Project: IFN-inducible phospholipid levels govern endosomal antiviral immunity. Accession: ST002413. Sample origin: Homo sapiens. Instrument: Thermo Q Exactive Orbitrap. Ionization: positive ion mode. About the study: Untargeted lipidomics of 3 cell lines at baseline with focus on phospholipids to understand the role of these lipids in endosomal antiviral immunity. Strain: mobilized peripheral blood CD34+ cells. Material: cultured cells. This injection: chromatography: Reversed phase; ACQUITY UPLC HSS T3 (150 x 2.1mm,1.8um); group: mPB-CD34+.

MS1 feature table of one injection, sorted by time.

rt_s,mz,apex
227,396.1042,1.5e4
227,141.1332,1.2e4
227,447.0601,7.4e3
227,151.0868,5.7e3
227,236.2355,5.5e3
229,327.0784,6.8e3
229,169.1774,6.6e3
229,202.2167,5.7e3
229,141.1461,5.6e3
229,134.1431,6.2e3
231,278.9921,5.5e3
231,281.9426,8.1e3
231,300.9740,7.7e3
231,598.2624,6.6e3
231,194.1543,5.5e3
232,196.1335,5.5e3
233,387.1932,7.6e4
233,359.3270,3.9e4
233,312.2534,8.0e3
233,156.0789,6.9e3
234,384.7724,1.5e4
234,768.5371,9.5e3
234,187.1443,7.9e3
234,199.1331,5.7e3
235,343.1318,1.4e4
235,142.0864,6.6e3
235,227.1644,6.5e3
235,590.3997,5.5e3
236,322.9192,6.4e3
236,126.0912,6.2e3
236,184.0570,5.4e3
238,496.9002,7.3e3
238,251.2008,1.7e4
238,155.1490,1.6e4
238,127.1276,7.7e3
238,202.0004,7.3e3
238,169.1768,6.9e3
238,144.9823,6.8e3
238,258.8891,6.5e3
238,229.1994,5.7e3
238,228.1596,5.7e3
238,182.1654,5.4e3
240,257.0212,6.1e3
240,327.0782,5.8e3
240,181.1225,6.9e3
240,446.2366,6.5e3
240,299.9157,6.5e3
240,302.9742,6.5e3
240,208.1335,6.2e3
242,164.9302,7.3e4
242,256.9606,9.2e3
242,278.9314,9.1e3
242,372.3194,7.5e3
242,568.3868,6.4e3
242,173.1174,5.8e3
242,204.0901,5.5e3
243,284.8890,1.1e4
243,646.4736,1.0e4
243,141.1433,1.0e4
243,256.9858,6.4e3
243,196.1811,6.1e3
244,176.1395,3.4e4
244,418.4005,2.8e4
244,339.2413,1.5e4
244,186.9121,1.4e4
244,404.3851,1.2e4
244,174.1048,1.1e4
244,272.2950,1.1e4
244,398.9236,9.8e3
244,546.3742,9.3e3
244,236.2354,8.8e3
244,235.2014,8.1e3
244,578.9034,8.0e3
244,332.8945,7.8e3
244,204.1749,7.5e3
244,690.4991,7.0e3
244,351.0018,6.6e3
244,156.0789,6.4e3
244,208.2103,6.3e3
244,180.0449,6.3e3
244,242.1904,5.5e3
245,237.9902,9.3e3
245,515.0079,5.8e3
246,167.1181,7.0e3
246,277.2164,6.9e3
246,321.2637,6.1e3
247,217.0501,6.0e3
247,240.9163,6.0e3
247,132.1218,5.6e3
247,602.4478,1.5e4
247,126.0915,6.7e3
247,790.5865,5.8e3
249,327.0783,1.7e4
249,141.1329,1.1e4
249,290.2692,3.9e4
249,305.3035,1.8e4
249,558.4216,1.8e4
249,346.3102,6.1e3
249,259.9609,6.0e3
249,159.0694,5.9e3
251,524.3610,6.1e3
251,520.3328,6.0e3
251,355.1528,2.3e4
251,305.1573,6.4e3
251,189.1388,6.2e3
253,291.2433,1.3e4
253,141.1332,1.2e4
253,300.9136,1.1e4
253,126.0915,6.2e3
253,291.2725,5.8e3
253,179.9946,5.5e3
254,514.3956,1.9e4
254,539.3462,8.0e3
255,162.0089,8.2e3
255,216.1597,5.6e3
257,502.3480,7.3e3
257,199.1444,5.8e3
257,196.1811,5.8e3
258,470.3693,2.1e4
258,169.1774,8.3e3
258,300.2535,7.4e3
258,199.1695,8.6e3
258,446.2365,6.3e3
258,278.9920,5.7e3
260,186.1855,8.0e3
260,218.1907,6.2e3
260,193.1590,5.7e3
260,271.2746,9.9e3
260,263.2373,6.1e3
260,205.1107,5.8e3
260,239.1644,5.7e3
260,226.9048,5.5e3
262,292.2849,5.2e4
262,355.2153,5.0e4
262,275.2584,4.8e4
262,399.1791,1.5e4
262,237.2448,7.5e3
262,384.3344,7.0e3
262,372.2418,3.2e4
262,426.3428,2.3e4
262,578.9032,7.4e3
262,183.1494,6.8e3
262,237.2216,5.5e3
264,132.1333,1.9e4
264,188.1436,8.3e3
264,225.1964,5.8e3
264,183.1131,5.5e3
264,141.1330,1.3e4
264,477.1064,6.4e3
264,255.1593,6.3e3
264,628.9583,5.9e3
264,332.8944,5.5e3
265,270.3157,2.4e4
265,156.0789,6.9e3
266,416.2679,8.7e4
266,319.2846,8.7e4
266,336.3110,7.6e4
266,382.3166,1.7e4
266,515.3479,1.7e4
266,216.0910,8.9e3
266,156.0422,8.8e3
266,344.9848,8.4e3
266,262.1502,7.7e3
266,227.2118,7.1e3
267,357.1473,4.2e4
267,163.0755,3.8e4
267,556.4424,2.7e4
267,343.1543,2.3e4
267,223.0639,2.2e4
267,365.1363,1.4e4
267,515.0079,7.7e3
267,164.1436,6.8e3
267,360.1806,6.4e3
267,183.1940,6.3e3
267,466.1754,5.9e3
267,136.0217,5.8e3
267,253.1803,5.7e3
268,380.3372,6.4e4
268,504.3206,6.3e4
268,468.3900,5.6e4
268,424.3636,5.0e4
268,363.3106,4.6e4
268,512.4162,4.0e4
268,548.3466,3.2e4
268,592.3729,2.5e4
268,401.2074,2.0e4
268,171.1767,8.6e3
268,183.1019,6.8e3
268,208.1334,5.4e3
269,429.2898,8.7e3
269,318.3005,1.1e4
269,204.0526,9.6e3
269,232.1448,5.6e3
271,338.2903,7.5e3
271,235.2505,7.1e3
271,241.1797,6.6e3
271,165.1388,5.8e3
271,568.8887,1.0e4
271,321.2638,8.0e3
271,144.9823,6.9e3
271,216.1597,5.4e3
273,285.2903,2.6e4
273,526.2782,1.4e4
273,796.5412,1.1e4
273,700.4655,7.4e3
273,704.5152,6.6e3
273,178.0501,6.0e3
273,257.2671,5.9e3
275,219.1746,8.6e3
275,288.2536,2.4e4
275,127.1281,9.1e3
275,362.9573,7.1e3
275,199.0151,6.5e3
276,752.5158,1.5e4
276,660.4893,1.5e4
276,247.0041,7.4e3
276,325.2252,6.5e3
276,226.9047,6.3e3
277,142.0864,6.1e3
277,372.3194,6.1e3
277,520.3324,6.0e3
278,603.2929,1.7e4
278,167.0486,6.1e3
278,400.3511,5.5e3
279,440.2680,3.1e4
279,708.4894,2.4e4
279,616.4633,2.4e4
279,263.2371,7.5e3
279,249.9078,5.7e3
280,612.4136,9.7e3
280,141.9892,7.5e3
280,235.1696,1.3e4
280,526.2777,1.2e4
280,495.4274,1.0e4
280,283.2269,8.0e3
280,181.0330,7.7e3
280,634.4255,6.7e3
280,214.1803,6.6e3
280,204.1749,5.8e3
282,590.3988,1.3e4
282,415.2114,7.6e3
282,156.0788,6.8e3
284,572.4371,3.3e4
284,664.4631,3.3e4
284,182.1654,5.6e3
284,372.1659,6.3e3
284,165.1388,5.7e3
285,568.3876,1.6e4
286,313.1434,5.0e4
286,335.1257,1.8e4
286,158.1177,8.9e3
286,305.1571,8.0e3
286,192.0737,7.3e3
286,421.3354,6.7e3
286,312.2533,6.0e3
287,620.4369,4.1e4
287,132.1343,1.9e4
287,141.1329,1.4e4
288,528.4108,4.2e4
288,546.3740,2.5e4
288,563.2751,1.3e4
288,452.3221,1.2e4
288,314.2693,6.9e3
288,183.1495,6.7e3
288,237.1375,6.4e3
288,142.1446,6.3e3
289,212.2373,2.4e4
289,339.1575,2.3e4
289,168.9775,9.5e3
289,169.1774,8.9e3
289,332.3308,7.0e3
289,213.1852,6.6e3
289,178.1591,6.2e3
289,251.2605,6.2e3
290,170.2271,4.0e4
290,468.3085,2.2e4
290,166.1228,8.0e3
290,196.1811,6.6e3
290,327.0780,6.6e3
291,596.3561,3.2e4
291,524.3613,3.0e4
291,299.2582,1.3e4
291,1030.6879,1.0e4
291,153.0911,6.2e3
291,257.2669,5.7e3
291,576.4108,6.3e4
291,484.3847,5.0e4
291,480.3352,4.2e4
291,502.3482,4.1e4
291,155.1477,2.2e4
291,132.1333,2.2e4
291,341.3051,1.2e4
291,474.2684,7.0e3
293,570.3406,1.6e4
293,986.6625,2.1e4
293,169.1773,7.6e3
293,151.1232,7.3e3
293,207.1382,6.8e3
295,358.3429,1.9e4
295,331.2172,9.0e3
295,590.3898,6.2e3
295,371.1628,5.5e4
295,443.3054,1.4e4
295,491.1222,8.1e3
295,344.9847,6.8e3
296,532.3848,6.0e4
296,480.8368,2.5e4
296,458.8236,2.4e4
296,190.0499,1.9e4
296,223.0966,1.8e4
296,127.1260,1.4e4
296,317.1152,1.3e4
296,127.1280,1.0e4
296,387.1367,7.0e3
296,177.1388,7.0e3
296,163.1231,6.6e3
296,235.2505,6.0e3
296,400.3508,5.5e3
297,301.1412,9.8e4
297,191.0704,8.7e4
297,440.3585,6.2e4
297,268.2636,5.3e4
297,942.6358,4.0e4
297,429.3804,3.9e4
297,167.0341,2.4e4
297,393.3090,1.9e4
297,366.2643,1.9e4
297,380.2795,1.0e4
297,363.9552,9.0e3
297,139.0391,8.0e3
297,167.1068,6.1e3
297,232.1448,5.4e3
298,610.3716,7.0e4
298,898.6097,6.3e4
298,239.9778,8.0e3
298,516.2086,6.0e3
299,458.3219,4.5e4
299,223.1542,7.0e3
299,218.1906,6.8e3
300,159.0418,3.0e4
300,211.1095,1.7e4
300,205.0861,7.0e4
300,488.3585,6.2e4
300,368.2925,2.9e4
300,412.3211,2.5e4
300,354.2768,2.1e4
300,486.3560,1.9e4
300,500.3715,1.1e4
300,325.2254,1.0e4
300,200.2010,9.1e3
300,169.1641,8.2e3
300,446.2368,7.1e3
300,157.0973,6.9e3
302,399.2508,3.9e4
302,528.2935,2.8e4
302,457.3038,2.1e4
302,199.9955,7.0e3
302,183.1018,6.6e3
302,396.3322,5.5e4
302,311.2218,3.6e4
302,328.2483,2.7e4
302,255.1592,1.8e4
302,398.3266,1.4e4
302,241.1226,1.4e4
302,156.1021,7.4e3
302,162.0088,6.7e3
304,468.3088,3.4e4
304,242.2844,1.6e4
304,398.9234,9.6e3
304,831.4863,7.3e3
304,436.3089,3.1e4
304,129.1025,1.4e4
304,787.4598,1.1e4
304,496.9005,1.1e4
304,183.1790,9.7e3
304,718.5308,7.2e3
304,283.2269,6.9e3
304,181.1224,5.5e3
306,155.1489,1.7e4
306,444.3321,4.4e4
306,485.3586,3.1e4
306,183.1772,9.8e3
306,384.3344,8.0e3
306,556.4423,6.1e3
307,235.2333,1.7e4
307,185.1923,9.7e3
307,674.5050,9.1e3
307,204.9399,8.6e3
307,183.1941,8.5e3
307,210.1968,6.3e3
308,335.2792,3.5e4
308,352.3059,2.9e4
308,127.1258,1.5e4
308,393.3323,1.5e4
309,655.3160,5.4e4
309,184.1827,1.1e4
309,291.2434,6.1e3
310,743.4338,1.2e4
310,681.4878,8.7e3
310,221.1538,6.7e3
